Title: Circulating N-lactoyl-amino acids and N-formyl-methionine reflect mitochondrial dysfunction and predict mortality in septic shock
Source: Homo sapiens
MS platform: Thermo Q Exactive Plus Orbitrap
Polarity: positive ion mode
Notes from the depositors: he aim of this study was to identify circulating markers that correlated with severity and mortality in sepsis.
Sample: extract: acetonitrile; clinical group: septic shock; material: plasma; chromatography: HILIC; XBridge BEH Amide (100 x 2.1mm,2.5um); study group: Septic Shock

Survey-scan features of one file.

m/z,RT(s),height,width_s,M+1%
248.128,206,5.6e4,9,-
100.112,207,1.2e6,5,7
152.057,207,1.4e5,10,-
159.051,207,1.4e5,7,-
175.054,207,1.3e5,9,-
181.061,207,1.2e5,11,-
83.085,207,6.8e4,5,-
143.082,207,5.5e4,49,-
585.270,207,5.3e4,11,-
165.076,207,4.8e4,12,-
188.092,207,4.6e4,20,-
116.107,209,8.2e5,5,-
139.050,209,5.5e5,10,6
125.164,209,4.5e5,5,-
223.071,209,3.4e5,9,13
169.061,209,1.9e5,9,-
121.040,209,1.6e5,17,-
179.147,209,1.5e5,5,-
193.061,209,1.4e5,10,-
218.139,209,1.2e5,16,-
122.024,209,1.1e5,10,-
127.098,209,9.2e4,5,-
110.071,209,6.6e4,49,-
404.301,209,6.3e4,10,-
243.147,209,5.9e4,9,-
127.073,209,5.7e4,7,-
318.227,209,4.7e4,10,-
148.039,209,4.4e4,38,-
240.123,209,4.3e4,7,-
206.103,209,4.3e4,10,-
120.011,210,1.3e5,29,-
140.034,210,6.4e4,9,-
102.128,212,2.6e5,7,-
496.340,212,1.4e5,5,-
258.170,214,1.1e6,9,16
150.113,214,9.0e5,7,5
126.066,214,7.2e5,7,4
163.042,214,4.8e5,9,7
603.293,214,2.9e5,5,34
621.304,214,2.3e5,5,31
